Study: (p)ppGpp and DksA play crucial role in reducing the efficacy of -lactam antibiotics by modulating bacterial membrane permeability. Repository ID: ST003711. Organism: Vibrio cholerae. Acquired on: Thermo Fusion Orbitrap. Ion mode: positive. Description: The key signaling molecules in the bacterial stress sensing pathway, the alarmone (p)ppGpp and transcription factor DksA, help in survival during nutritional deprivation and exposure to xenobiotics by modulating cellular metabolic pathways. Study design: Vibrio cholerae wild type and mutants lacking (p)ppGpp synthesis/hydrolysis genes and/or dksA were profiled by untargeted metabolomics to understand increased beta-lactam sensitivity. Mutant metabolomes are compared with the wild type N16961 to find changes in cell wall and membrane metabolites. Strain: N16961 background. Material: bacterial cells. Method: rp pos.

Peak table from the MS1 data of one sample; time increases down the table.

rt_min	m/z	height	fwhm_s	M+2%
4.12	280.994	6.5e3	21	-
4.12	160.097	5.6e3	21	-
4.12	250.201	5.6e3	21	-
4.12	430.089	5.4e3	16	-
4.12	165.139	5.1e3	18	-
4.15	737.320	4.0e4	5	-
4.15	195.123	3.2e4	7	-
4.15	664.231	3.2e4	7	-
4.15	189.123	2.6e4	12	-
4.15	221.190	1.5e4	484	-
4.15	293.175	1.2e4	255	-
4.15	183.102	1.1e4	62	-
4.15	302.172	9.4e3	25	-
4.15	177.007	6.4e3	14	-
4.15	332.280	6.0e3	16	-
4.15	86.097	5.8e3	12	-
4.15	208.178	5.7e3	14	-
4.15	146.974	5.4e3	16	-
4.15	218.183	4.2e3	12	-
4.18	334.161	3.9e4	12	-
4.18	348.177	2.8e4	5	-
4.18	404.127	1.1e4	266	-
4.18	198.037	1.0e4	20	-
4.18	265.253	5.7e3	23	-
4.18	187.097	5.7e3	78	-
4.21	464.081	4.9e4	9	-
4.21	318.166	4.1e4	12	-
4.21	378.102	9.4e3	18	-
4.21	115.039	7.8e3	44	-
4.21	253.253	7.6e3	28	-
4.21	225.182	7.6e3	21	-
4.21	224.078	7.4e3	18	-
4.21	175.985	6.3e3	21	-
4.24	304.150	1.4e4	7	-
4.24	118.050	9.2e3	243	-
4.24	237.184	7.0e3	51	-
4.27	601.661	1.6e4	11	-
4.27	793.273	1.3e4	7	-
4.27	285.243	7.7e3	11	-
4.27	193.122	6.4e3	12	-
